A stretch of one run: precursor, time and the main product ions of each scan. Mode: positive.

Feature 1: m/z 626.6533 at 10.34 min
```text
393.973;4.6
394.977;4.0
456.986;4.3
541.012;13.9
542.012;10.4
559.019;9.3
622.034;5.3
623.032;100.0
624.034;65.4
625.033;8.5
```

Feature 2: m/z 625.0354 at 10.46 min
```text
540.006;12.1
558.017;4.2
622.029;100.0
623.031;17.7
```

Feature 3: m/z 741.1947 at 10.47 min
```text
147.064;5.4
149.045;30.9
167.055;21.7
168.055;7.6
221.083;5.7
225.042;14.9
239.095;26.0
240.099;7.4
281.051;15.6
285.010;9.3
299.062;100.0
300.064;23.8
301.060;15.9
341.020;9.4
342.012;4.7
344.978;12.6
345.974;4.8
355.075;10.9
356.065;4.4
359.030;44.9
360.030;10.7
415.037;18.8
416.043;9.9
417.040;5.6
622.032;4.0
```

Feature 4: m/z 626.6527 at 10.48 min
```text
332.955;4.0
456.991;4.1
476.995;4.9
477.991;4.0
478.987;6.0
541.009;15.4
542.016;8.1
559.022;6.3
622.032;6.0
623.032;100.0
624.033;63.5
625.032;8.4
```

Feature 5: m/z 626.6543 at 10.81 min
```text
413.976;4.3
456.988;4.8
540.004;4.3
541.009;12.0
542.010;4.5
559.021;7.1
560.024;5.2
622.023;4.1
623.032;100.0
624.034;64.6
625.036;8.5
```

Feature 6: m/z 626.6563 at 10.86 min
```text
478.993;5.2
540.005;4.7
541.011;13.9
542.009;5.2
559.016;4.9
622.028;6.2
623.032;100.0
624.034;64.7
625.034;6.4
```

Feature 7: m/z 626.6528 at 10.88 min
```text
477.990;7.8
478.990;5.1
540.009;5.9
541.008;19.3
542.015;7.3
559.019;7.7
622.030;4.7
623.034;100.0
624.033;67.1
625.037;10.8
```

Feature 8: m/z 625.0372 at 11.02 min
```text
477.989;4.1
540.006;11.6
558.016;4.0
622.029;100.0
623.032;17.9
```

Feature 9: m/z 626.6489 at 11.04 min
```text
478.991;4.2
540.006;4.0
541.009;13.6
542.014;5.9
559.017;4.7
623.033;100.0
624.035;63.5
625.037;6.1
```

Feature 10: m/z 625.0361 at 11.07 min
```text
477.989;4.3
540.006;11.7
558.017;4.2
622.029;100.0
623.032;17.9
```

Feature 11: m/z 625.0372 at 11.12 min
```text
477.990;4.6
540.006;11.7
558.017;4.6
622.029;100.0
623.032;18.1
```

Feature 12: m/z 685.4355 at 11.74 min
```text
216.001;0.9
685.435;100.0
```

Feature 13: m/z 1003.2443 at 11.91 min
```text
299.063;4.8
300.066;6.2
355.068;10.7
357.069;5.8
371.104;5.0
429.086;5.6
1003.242;100.0
```

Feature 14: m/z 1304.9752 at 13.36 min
```text
701.962;100.0
702.961;12.8
703.958;52.3
704.968;5.6
711.953;5.0
1304.973;16.4
```

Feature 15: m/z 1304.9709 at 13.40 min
```text
622.029;4.3
701.961;100.0
702.964;14.7
703.959;48.5
704.961;4.5
711.954;7.6
1304.970;15.4
```

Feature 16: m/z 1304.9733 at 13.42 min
```text
622.024;6.1
701.961;100.0
702.962;18.5
703.956;41.3
704.966;6.7
711.957;5.5
1304.975;15.3
```

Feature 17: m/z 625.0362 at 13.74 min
```text
477.990;4.6
540.007;12.2
558.017;4.3
622.029;100.0
623.032;17.4
```

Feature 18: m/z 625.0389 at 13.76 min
```text
477.989;4.6
540.006;12.3
558.018;4.5
622.029;100.0
623.032;18.0
```

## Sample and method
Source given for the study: food metagenome
MS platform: maXis
Study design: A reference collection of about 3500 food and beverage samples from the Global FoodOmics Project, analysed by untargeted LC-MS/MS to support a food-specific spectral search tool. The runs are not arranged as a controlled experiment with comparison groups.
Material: food and beverage
Method: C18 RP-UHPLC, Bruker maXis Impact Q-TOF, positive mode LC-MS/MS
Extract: ethanol
Dataset: Global Foodomics dataset 3500
